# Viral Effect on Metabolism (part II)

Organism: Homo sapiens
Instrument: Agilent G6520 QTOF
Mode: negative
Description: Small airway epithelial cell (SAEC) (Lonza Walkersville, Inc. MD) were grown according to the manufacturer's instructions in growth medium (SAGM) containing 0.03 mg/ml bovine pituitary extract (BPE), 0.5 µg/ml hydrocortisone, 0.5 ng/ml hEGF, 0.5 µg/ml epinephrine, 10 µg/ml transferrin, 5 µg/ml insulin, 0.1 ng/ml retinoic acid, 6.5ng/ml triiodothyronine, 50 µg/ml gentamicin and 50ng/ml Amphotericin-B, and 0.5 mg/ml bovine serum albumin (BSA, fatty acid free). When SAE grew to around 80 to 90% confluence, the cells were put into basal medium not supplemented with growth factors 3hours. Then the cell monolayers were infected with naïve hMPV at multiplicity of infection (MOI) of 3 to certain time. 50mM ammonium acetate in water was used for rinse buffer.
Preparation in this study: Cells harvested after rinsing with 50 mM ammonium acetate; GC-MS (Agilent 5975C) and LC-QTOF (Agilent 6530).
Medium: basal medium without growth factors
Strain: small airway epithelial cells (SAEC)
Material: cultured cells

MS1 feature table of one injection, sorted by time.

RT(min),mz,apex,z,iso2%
8.62,431.107,2.2e3,-,-
8.62,394.988,1.9e3,-,-
8.62,322.085,1.9e3,-,-
8.62,194.056,1.6e3,-,-
8.65,541.144,2.8e3,-,-
8.65,661.168,2.2e3,-,-
8.65,436.120,2.1e3,-,-
8.65,732.185,1.8e3,-,-
8.65,281.099,1.7e3,-,-
8.67,472.100,3.3e3,-,-
8.67,649.302,2.8e3,1,-
8.67,431.112,2.2e3,-,-
8.67,530.064,1.7e3,-,-
8.68,674.220,2.8e3,-,-
8.68,779.232,2.4e3,1,-
8.70,436.125,1.8e3,-,-
8.72,601.152,2.4e3,-,-
8.72,275.049,2.1e3,-,-
8.72,342.077,2.0e3,-,-
8.72,895.150,1.8e3,-,-
8.73,235.062,3.9e3,-,-
8.73,403.095,1.7e3,-,-
8.75,411.201,3.7e3,-,-
8.75,407.064,2.6e3,-,-
8.75,335.064,2.2e3,-,-
8.75,393.162,1.9e3,-,-
8.77,318.042,2.2e3,-,-
8.77,269.247,2.0e3,-,-
8.77,253.023,2.0e3,-,-
8.78,401.022,2.5e3,-,-
8.78,525.230,2.3e3,-,-
8.78,719.060,1.7e3,-,-
8.80,379.048,3.7e3,-,-
8.80,837.192,2.5e3,-,-
8.80,305.067,1.6e3,-,-
8.82,391.126,1.9e3,-,-
8.83,729.239,2.0e3,-,-
8.83,437.005,1.7e3,-,-
8.85,459.053,3.3e3,-,-
8.85,394.985,1.8e3,-,-
8.87,693.027,2.3e3,-,-
8.87,322.078,1.7e3,-,-
8.88,635.069,3.7e3,-,-
8.88,695.023,2.4e3,-,-
8.92,470.251,1.7e3,-,-
8.92,205.055,1.6e3,-,-
8.92,114.022,1.6e3,-,-
8.93,330.982,2.2e3,-,-
8.95,305.023,3.2e3,-,-
8.95,527.130,1.8e3,-,-
8.97,214.043,2.2e3,-,-
8.97,269.243,1.8e3,-,-
9.00,318.039,2.5e3,-,-
9.00,265.029,1.6e3,-,-
9.00,313.023,1.6e3,-,-
9.03,322.076,2.0e3,-,-
9.03,231.060,1.7e3,-,-
9.05,269.247,1.7e3,-,-
9.07,435.005,2.4e3,-,-
9.08,411.045,3.4e3,-,-
9.08,637.090,2.1e3,-,-
9.08,313.018,2.0e3,-,-
9.17,434.946,3.0e3,-,-
9.22,330.984,2.0e3,-,-
9.23,376.986,5.2e3,-,-
9.27,339.198,1.7e3,-,-
9.28,492.904,2.1e3,-,-
9.28,490.905,1.7e3,-,-
9.30,432.948,3.1e3,-,-
9.30,368.984,2.0e3,-,-
9.32,732.005,2.9e3,-,-
9.32,1107.001,2.9e3,-,-
9.32,618.086,1.9e3,-,-
9.37,233.003,2.1e3,-,-
9.38,935.123,4.7e3,-,-
9.38,187.991,1.6e3,-,-
9.40,1108.998,2.9e3,-,-
9.40,964.834,1.9e3,-,-
9.43,993.082,4.1e3,-,-
9.43,730.008,2.1e3,-,-
9.43,257.819,1.7e3,-,-
9.43,936.125,1.7e3,-,-
9.47,218.103,3.7e3,-,-
9.47,848.917,3.5e3,-,-
9.47,1166.957,2.6e3,-,-
9.47,1192.211,1.9e3,-,-
9.47,962.837,1.9e3,-,-
9.48,846.920,3.9e3,-,-
9.48,586.839,3.5e3,-,-
9.50,850.915,1.8e3,-,-
9.52,790.958,4.9e3,1,43
9.52,356.007,4.1e3,-,-
9.52,904.879,2.7e3,-,-
9.52,676.044,1.9e3,-,-
9.52,532.877,1.8e3,-,-
9.53,674.046,4.3e3,-,-
9.53,906.877,2.6e3,-,-
9.53,270.796,2.3e3,-,-
9.53,844.926,2.2e3,-,-
9.55,530.878,4.5e3,-,-
9.55,992.087,2.5e3,-,-
9.55,584.841,2.2e3,-,-
9.55,311.170,2.1e3,-,-
9.57,492.908,1.9e3,-,-
9.57,262.064,1.8e3,-,-
9.58,526.883,3.8e3,-,-
9.58,588.836,2.9e3,-,-
9.58,646.795,2.1e3,-,-
9.58,644.797,2.1e3,-,-
9.58,270.798,2.1e3,-,-
9.60,118.970,3.4e3,-,-
9.60,193.006,1.6e3,-,-
9.62,934.127,3.4e3,-,-
9.62,413.966,2.5e3,-,-
9.62,266.803,2.2e3,-,-
9.63,164.836,3.2e3,-,-
9.63,268.800,2.9e3,-,-
9.63,411.969,2.6e3,-,-
9.63,152.883,2.3e3,-,-
9.63,1168.956,1.8e3,-,-
9.63,990.090,1.6e3,-,-
9.65,1049.042,4.9e3,-,-
9.65,94.925,4.4e3,-,-
9.65,786.964,4.0e3,-,-
9.65,1051.041,3.7e3,-,-
9.65,1047.045,2.8e3,1,-
9.65,217.083,2.3e3,-,-
9.65,132.868,1.8e3,-,-
9.65,744.971,1.8e3,-,-
9.68,411.049,4.6e3,-,-
9.68,1164.960,2.5e3,-,-
9.68,419.083,2.5e3,-,-
9.68,323.100,2.1e3,-,-
9.68,746.977,2.0e3,-,-
9.68,494.966,1.6e3,-,-
9.70,687.020,2.4e3,-,-
9.70,241.091,1.9e3,-,-
9.70,388.821,1.8e3,-,-
9.70,908.874,1.7e3,-,-
9.73,263.054,4.1e3,-,-
9.73,1050.047,1.7e3,-,-
9.75,989.086,4.6e3,-,-
9.75,185.994,3.5e3,-,-
9.75,115.022,3.2e3,-,-
9.75,235.058,3.0e3,-,-
9.75,368.981,2.6e3,-,-
9.75,502.245,1.9e3,-,-
9.75,1053.038,1.8e3,-,-
9.77,199.804,4.1e3,-,-
9.77,150.886,2.5e3,-,-
9.77,474.920,2.3e3,-,-
9.77,170.833,1.8e3,-,-
9.78,405.071,1.6e3,-,-
9.80,276.050,1.9e3,-,-
9.80,734.002,1.8e3,-,-
9.80,691.015,1.6e3,-,-
9.82,1193.207,4.8e3,-,-
9.83,274.052,4.1e3,-,-
9.83,1191.209,4.0e3,-,-
9.83,370.979,2.2e3,-,-
9.83,136.891,1.7e3,-,-
9.83,416.965,1.6e3,-,-
9.85,672.049,4.1e3,-,-
9.85,734.999,2.1e3,-,-
9.85,518.193,1.9e3,-,-
9.85,994.080,1.7e3,-,-
9.85,255.821,1.6e3,-,-
9.87,932.131,2.9e3,-,-
9.87,313.021,2.8e3,-,-
9.87,428.938,2.0e3,-,-
9.87,677.041,1.9e3,-,-
9.87,201.035,1.7e3,-,-
9.88,876.169,4.4e3,-,-
9.88,689.018,2.6e3,-,-
9.88,486.895,1.9e3,-,-
9.88,353.176,1.6e3,-,-
9.90,322.075,2.3e3,-,-
9.92,806.979,2.9e3,-,-
9.93,957.970,2.7e3,-,-
9.93,428.936,1.7e3,-,-
9.95,1195.205,2.8e3,-,-
9.95,949.099,1.9e3,-,-
9.97,559.125,3.3e3,-,-
9.97,487.279,2.5e3,-,-
9.97,426.940,2.0e3,-,-
9.97,472.252,1.7e3,-,-
9.98,134.894,4.5e3,-,-
9.98,503.258,1.7e3,-,-
9.98,501.257,1.6e3,-,-
10.00,877.165,4.5e3,-,-
10.00,571.102,4.4e3,-,-
10.00,629.061,3.4e3,-,-
10.00,631.058,3.0e3,-,-
10.00,661.368,2.5e3,-,-
10.00,573.101,2.3e3,-,-
10.02,525.228,2.5e3,-,-
10.02,1010.029,2.5e3,-,-
10.02,371.086,1.8e3,-,-
10.05,1194.208,2.1e3,-,-
10.05,513.289,1.6e3,-,-
10.07,889.143,2.3e3,-,-
10.07,635.353,2.1e3,-,-
10.08,371.082,1.9e3,-,-
10.08,472.247,1.8e3,-,-
10.10,891.141,2.1e3,-,-
10.10,311.167,2.1e3,-,-
10.12,235.068,3.6e3,-,-
10.12,831.184,3.5e3,1,64
10.12,435.007,1.9e3,-,-
10.13,1137.246,2.8e3,1,-
10.15,524.297,3.5e3,-,-
10.15,637.092,2.5e3,-,-
10.18,1091.265,2.1e3,1,68
10.20,401.023,2.0e3,-,-
10.22,774.228,2.4e3,-,-
10.22,839.208,2.4e3,-,-
10.22,446.074,1.9e3,-,-
10.22,968.002,1.8e3,-,-
10.23,357.027,4.2e3,-,-
10.23,463.137,2.5e3,-,-
10.23,359.032,1.9e3,-,-
10.23,895.150,1.7e3,-,-
10.23,897.157,1.7e3,-,-
10.25,837.192,4.8e3,1,-
10.27,661.096,3.8e3,-,-
10.27,1035.307,2.4e3,1,-
10.28,921.179,2.5e3,-,-
10.28,581.167,2.3e3,-,-
10.30,1097.273,2.3e3,1,72
10.30,407.179,1.7e3,-,-
10.32,501.171,3.2e3,-,-
10.32,485.115,1.8e3,-,-
10.33,661.173,4.9e3,-,-
10.33,403.095,2.5e3,-,-
10.33,241.092,2.4e3,-,-
10.33,775.224,2.3e3,-,-
10.33,201.030,1.6e3,-,-
10.35,136.007,5.3e3,-,-
10.35,487.182,3.7e3,-,-
10.35,1034.308,2.6e3,-,-
10.35,761.250,1.6e3,-,-
10.37,521.152,5.1e3,1,-
10.37,665.262,4.7e3,1,21
10.37,342.080,3.9e3,-,-
10.37,861.236,1.9e3,-,-
10.37,280.103,1.7e3,-,-
10.38,685.139,3.4e3,-,-
10.38,515.143,3.2e3,-,-
10.38,683.154,2.4e3,-,-
10.38,908.274,2.1e3,-,-
10.38,649.195,1.7e3,-,-
10.38,353.013,1.7e3,-,-
10.40,1123.298,4.1e3,1,31
10.40,514.147,3.1e3,-,-
10.40,865.475,2.0e3,-,-
10.40,886.202,2.0e3,1,-
10.40,269.244,1.7e3,-,-
10.40,428.163,1.6e3,-,-
10.42,435.123,4.4e3,1,-
10.42,281.100,4.2e3,-,-
10.42,687.239,3.5e3,1,-
10.42,542.145,2.8e3,-,-
10.42,907.180,2.6e3,-,-
10.42,1145.280,2.4e3,1,-
10.42,565.104,2.2e3,-,-
10.42,663.085,2.1e3,-,-
10.42,879.190,1.8e3,-,-
10.42,595.143,1.7e3,-,-
10.43,648.195,4.5e3,-,-
10.43,795.207,2.9e3,-,-
10.43,745.419,2.3e3,-,-
10.43,602.157,2.2e3,-,-
10.43,730.391,1.9e3,-,-
10.43,543.147,1.9e3,-,-
10.43,305.071,1.7e3,-,-
10.43,1055.290,1.7e3,-,-
10.43,633.300,1.6e3,-,-
10.45,885.198,4.3e3,-,-
10.45,535.129,4.1e3,-,-
10.45,507.064,4.0e3,-,-
10.45,505.083,3.4e3,-,-
10.45,719.399,2.9e3,-,-
10.45,509.156,2.5e3,-,-
10.45,322.082,2.5e3,-,-
10.45,690.386,2.4e3,-,-
10.45,771.222,2.1e3,-,-
10.45,479.180,1.9e3,-,-
10.45,707.110,1.8e3,-,-
10.47,863.493,4.1e3,1,-
10.47,467.151,3.9e3,-,-
10.47,425.061,3.5e3,-,-
10.47,717.401,3.2e3,-,-
10.47,359.034,2.8e3,-,-
10.47,661.094,2.7e3,-,-
10.47,691.381,2.3e3,-,-
10.47,718.394,2.1e3,-,-
10.47,838.475,1.9e3,-,-
10.47,424.080,1.8e3,-,-
10.47,662.361,1.7e3,-,-
10.47,793.202,1.7e3,-,-
10.48,690.390,3.0e3,-,-
10.48,715.414,2.5e3,-,-
10.48,511.140,2.3e3,-,-
10.48,670.178,2.2e3,-,-
10.48,674.359,2.1e3,-,-
10.48,525.312,2.0e3,-,-
10.48,676.356,1.9e3,-,-
10.48,543.138,1.9e3,-,-
10.48,322.079,1.8e3,-,-
10.48,295.182,1.7e3,-,-
10.50,410.098,4.5e3,-,-
10.50,249.044,3.4e3,-,-
10.50,731.411,3.2e3,1,48
10.50,688.372,3.2e3,-,-
10.50,518.189,2.7e3,-,-
10.50,417.068,2.7e3,-,-
10.50,258.055,2.0e3,-,-
10.50,529.043,1.8e3,-,-
10.50,747.414,1.8e3,-,-
10.50,621.334,1.8e3,-,-
10.50,731.086,1.7e3,-,-
10.52,689.397,5.1e3,-,-
10.52,275.050,5.0e3,-,-
10.52,647.100,4.8e3,-,-
10.52,419.057,3.3e3,-,-
10.52,359.029,3.2e3,-,-
10.52,590.255,3.1e3,-,-
10.52,589.068,2.1e3,-,-
10.52,703.381,2.0e3,-,-
10.52,573.111,1.9e3,-,-
10.52,661.355,1.6e3,-,-
10.53,357.032,4.4e3,-,-
10.53,447.042,3.8e3,-,-
10.53,309.102,3.8e3,-,-
10.53,837.475,3.4e3,-,-
10.53,704.373,3.3e3,-,-
10.53,533.124,3.2e3,-,-
10.53,233.045,3.0e3,-,-
10.53,422.996,2.8e3,-,-
10.53,672.376,2.8e3,-,-
10.53,641.092,2.1e3,-,-
10.53,647.349,1.9e3,-,-
10.53,262.074,1.6e3,-,-
10.53,702.378,1.6e3,-,-
10.55,432.085,3.4e3,-,-
10.55,705.388,2.6e3,-,-
10.55,510.993,2.3e3,-,-
10.55,371.082,2.1e3,-,-
10.55,300.069,1.9e3,-,-
10.55,633.302,1.9e3,-,-
10.55,716.404,1.7e3,-,-
10.57,547.213,4.2e3,1,-
10.57,381.005,3.2e3,-,-
10.57,527.146,3.1e3,-,-
10.57,130.047,2.1e3,-,-
10.57,185.995,1.7e3,-,-
10.57,493.121,1.7e3,-,-
10.57,366.043,1.7e3,-,-
10.58,471.003,4.7e3,-,-
10.58,518.184,2.7e3,-,-
10.58,315.042,2.3e3,-,-
10.58,439.039,1.7e3,-,-
10.58,194.059,1.7e3,-,-
10.60,333.066,3.0e3,-,-
10.60,462.998,2.6e3,-,-
10.60,415.047,1.9e3,-,-
10.62,167.080,5.0e3,-,-
10.62,263.067,4.2e3,-,-
10.62,275.102,2.0e3,-,-
10.62,329.061,1.6e3,-,-
10.63,249.043,3.8e3,-,-
10.63,291.057,3.0e3,-,-
10.63,387.032,2.7e3,-,-
10.63,296.122,2.6e3,-,-
10.63,246.004,1.7e3,-,-
10.65,251.066,3.4e3,-,-
10.65,339.043,3.2e3,-,-
10.65,313.187,3.0e3,-,-
10.65,421.009,2.1e3,-,-
10.65,273.034,1.9e3,-,-
10.65,391.108,1.9e3,-,-
10.65,544.967,1.8e3,-,-
10.65,635.350,1.7e3,-,-
10.67,480.968,1.7e3,-,-
10.67,494.971,1.7e3,-,-
10.68,380.996,3.0e3,-,-
10.68,279.060,1.9e3,-,-
10.68,609.352,1.6e3,-,-
10.70,267.093,4.2e3,-,-
10.70,164.979,2.6e3,-,-
10.70,258.050,2.0e3,-,-
10.70,664.365,1.7e3,-,-
10.70,397.028,1.7e3,-,-
10.72,345.006,4.7e3,-,-
10.72,294.904,4.4e3,-,-
10.72,255.981,3.3e3,-,-
10.72,311.171,2.1e3,-,-
10.72,608.371,2.1e3,-,-
10.72,450.976,1.9e3,-,-
10.72,400.869,1.9e3,-,-
